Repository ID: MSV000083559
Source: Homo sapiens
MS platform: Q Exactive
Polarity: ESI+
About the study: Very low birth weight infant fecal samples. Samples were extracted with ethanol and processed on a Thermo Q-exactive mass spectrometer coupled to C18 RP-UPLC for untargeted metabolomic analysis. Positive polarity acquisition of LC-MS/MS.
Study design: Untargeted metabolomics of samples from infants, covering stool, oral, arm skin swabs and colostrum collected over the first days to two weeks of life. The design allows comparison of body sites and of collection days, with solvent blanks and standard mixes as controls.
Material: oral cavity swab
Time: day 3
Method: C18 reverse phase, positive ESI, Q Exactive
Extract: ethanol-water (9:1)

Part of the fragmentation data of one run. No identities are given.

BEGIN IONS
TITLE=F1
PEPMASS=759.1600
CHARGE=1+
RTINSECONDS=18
261.028 100
417.047 52
321.049 34
441.091 34
279.038 29
170.996 21
381.070 19
243.017 18
201.007 14
291.038 13
189.007 13
219.018 13
399.081 10
158.996 9
END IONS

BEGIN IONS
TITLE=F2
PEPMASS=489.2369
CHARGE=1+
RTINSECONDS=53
329.127 100
311.116 39
187.028 33
205.038 26
330.130 15
217.075 9
199.064 7
312.119 6
END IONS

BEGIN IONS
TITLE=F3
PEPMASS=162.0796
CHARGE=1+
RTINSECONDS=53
105.034 100
118.046 27
139.982 20
109.041 11
116.966 7
107.086 6
71.049 5
135.080 5
56.965 4
83.049 4
END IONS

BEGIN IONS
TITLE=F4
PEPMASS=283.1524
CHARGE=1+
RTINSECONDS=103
283.151 100
99.044 15
265.142 14
95.049 9
109.065 6
247.133 5
225.111 4
205.122 4
123.081 4
207.102 4
189.091 3
165.091 3
187.112 3
153.091 3
END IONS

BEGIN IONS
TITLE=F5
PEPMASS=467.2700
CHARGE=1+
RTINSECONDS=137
467.271 100
109.065 11
99.044 10
95.049 9
449.258 8
123.080 7
125.096 7
107.086 7
249.146 6
165.091 6
135.080 6
149.096 5
139.076 5
85.065 5
END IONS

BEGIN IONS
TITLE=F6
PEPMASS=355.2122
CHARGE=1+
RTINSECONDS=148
99.044 100
125.096 94
109.065 77
107.086 74
153.091 69
123.080 66
135.080 63
167.107 61
321.169 59
149.096 58
125.060 58
127.075 55
95.086 52
95.049 51
END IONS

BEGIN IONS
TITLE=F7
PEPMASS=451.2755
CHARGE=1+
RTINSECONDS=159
451.275 100
125.096 14
123.080 12
99.044 9
335.183 9
95.086 8
153.091 8
107.086 7
213.112 7
151.075 7
109.065 7
95.049 7
81.070 7
83.086 7
END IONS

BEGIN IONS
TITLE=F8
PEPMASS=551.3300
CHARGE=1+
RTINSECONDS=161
551.325 100
125.096 33
109.065 25
107.086 24
95.049 24
123.080 22
99.044 20
149.096 17
59.050 17
165.091 17
95.086 17
227.127 17
135.080 16
83.049 16
END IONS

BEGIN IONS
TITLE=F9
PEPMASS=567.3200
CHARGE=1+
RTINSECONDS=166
125.096 100
107.086 73
109.065 65
99.044 56
95.086 56
95.049 55
93.070 53
123.080 52
165.091 52
135.080 52
121.101 50
97.065 48
149.096 48
153.091 46
END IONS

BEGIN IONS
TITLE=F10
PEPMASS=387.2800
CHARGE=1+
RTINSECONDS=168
351.216 100
125.096 83
99.044 82
81.070 76
107.085 75
93.070 66
95.085 66
109.101 64
277.216 62
293.174 58
183.102 55
111.080 52
121.101 52
123.080 50
END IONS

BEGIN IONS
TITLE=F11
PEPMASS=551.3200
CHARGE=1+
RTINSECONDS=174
551.321 100
125.096 43
184.073 29
107.085 26
227.127 26
99.044 24
95.049 23
123.080 22
95.085 22
109.065 21
93.070 20
435.236 20
81.070 20
109.101 20
END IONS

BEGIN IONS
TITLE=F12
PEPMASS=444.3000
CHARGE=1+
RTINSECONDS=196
125.096 100
99.044 92
107.086 89
81.070 77
163.112 70
95.086 69
93.070 69
109.065 68
109.101 67
123.080 64
95.049 58
127.112 56
97.065 54
121.101 53
END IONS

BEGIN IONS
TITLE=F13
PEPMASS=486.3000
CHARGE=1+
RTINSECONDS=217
107.086 100
95.086 96
125.096 90
81.070 82
141.091 79
93.070 77
123.080 72
97.065 71
109.101 70
163.112 67
99.044 63
121.101 63
227.127 60
133.101 59
END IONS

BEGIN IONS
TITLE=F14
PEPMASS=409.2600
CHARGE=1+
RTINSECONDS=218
409.256 100
95.086 67
125.096 65
107.086 58
81.070 55
99.044 54
123.080 51
93.070 50
109.065 50
109.101 50
127.112 44
99.080 43
121.101 40
95.049 39
END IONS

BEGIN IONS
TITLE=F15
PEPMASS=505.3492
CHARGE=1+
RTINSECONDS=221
125.096 100
505.346 98
95.086 89
107.086 87
109.101 79
81.070 77
93.070 74
293.211 64
121.101 59
123.080 58
95.049 56
133.101 52
99.080 51
111.080 50
END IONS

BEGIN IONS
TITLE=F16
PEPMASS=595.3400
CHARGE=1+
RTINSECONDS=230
595.346 100
125.096 88
107.086 73
95.086 61
81.070 56
93.070 54
99.044 53
123.081 48
227.127 46
133.101 44
109.065 44
109.101 42
119.086 39
135.080 38
END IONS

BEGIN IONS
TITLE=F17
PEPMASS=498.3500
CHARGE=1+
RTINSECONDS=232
293.175 100
183.102 98
125.096 83
95.086 80
107.086 78
99.044 73
93.070 73
209.117 70
81.070 69
109.101 67
123.080 64
167.107 61
153.091 61
109.065 60
END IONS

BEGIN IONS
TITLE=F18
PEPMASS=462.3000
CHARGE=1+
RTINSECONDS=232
125.096 100
201.148 83
107.086 82
109.101 77
95.086 74
427.269 72
81.070 68
227.127 65
283.153 64
127.112 60
93.070 60
191.107 58
181.122 56
163.112 56
END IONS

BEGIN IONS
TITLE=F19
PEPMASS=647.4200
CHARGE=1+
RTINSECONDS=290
95.086 100
109.101 93
81.070 84
107.085 84
125.096 79
93.070 74
89.060 69
71.086 69
123.081 59
121.101 58
97.065 52
147.117 49
83.086 49
109.065 47
END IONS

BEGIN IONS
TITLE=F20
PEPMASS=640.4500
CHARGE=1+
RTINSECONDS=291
81.070 100
125.096 92
93.070 91
95.086 85
89.060 85
107.085 77
109.101 76
119.086 58
149.096 56
111.080 56
121.101 56
133.101 54
109.065 54
97.065 52
END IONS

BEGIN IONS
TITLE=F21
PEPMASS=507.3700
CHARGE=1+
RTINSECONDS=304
507.363 100
81.070 69
107.085 69
109.101 64
125.096 63
95.085 61
133.101 57
127.112 56
121.101 55
93.070 50
119.085 41
147.117 40
97.065 36
149.096 36
END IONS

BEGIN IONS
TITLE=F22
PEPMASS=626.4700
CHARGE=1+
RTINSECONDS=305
89.060 100
107.086 94
81.070 93
95.085 81
109.101 80
149.096 77
93.070 76
125.096 68
293.176 68
183.102 64
167.107 62
121.101 59
127.112 59
99.044 58
END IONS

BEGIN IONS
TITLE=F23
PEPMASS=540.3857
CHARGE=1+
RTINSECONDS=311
81.070 100
93.070 91
109.101 90
95.086 85
59.050 82
89.060 78
107.086 77
121.101 74
57.070 67
71.086 66
133.101 58
125.096 57
99.044 57
127.112 55
END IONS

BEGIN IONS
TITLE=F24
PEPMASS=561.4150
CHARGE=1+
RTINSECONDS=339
561.415 100
277.142 11
133.086 8
268.104 8
155.001 8
361.351 7
81.070 7
97.065 7
71.927 7
89.060 7
95.085 6
END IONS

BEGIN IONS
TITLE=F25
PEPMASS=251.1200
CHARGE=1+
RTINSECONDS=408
234.120 100
59.050 91
95.086 69
END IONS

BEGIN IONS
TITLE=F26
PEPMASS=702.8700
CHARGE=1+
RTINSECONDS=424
226.952 100
158.964 54
90.977 42
362.927 11
59.050 8
END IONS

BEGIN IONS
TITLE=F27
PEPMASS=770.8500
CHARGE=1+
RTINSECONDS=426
226.952 100
90.977 58
158.964 55
362.928 18
59.050 10
469.316 5
254.068 5
288.951 4
END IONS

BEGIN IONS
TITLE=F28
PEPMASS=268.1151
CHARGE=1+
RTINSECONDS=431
186.112 100
172.097 69
90.977 63
101.060 61
87.044 52
268.115 22
158.964 14
187.116 9
173.100 6
98.984 5
208.095 5
END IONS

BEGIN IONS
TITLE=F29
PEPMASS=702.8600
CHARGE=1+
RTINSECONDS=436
226.952 100
158.964 59
90.977 53
362.928 19
END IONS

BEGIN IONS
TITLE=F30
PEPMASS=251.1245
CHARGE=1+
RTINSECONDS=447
251.125 100
87.044 6
234.121 6
59.050 5
206.215 4
133.101 4
81.070 3
END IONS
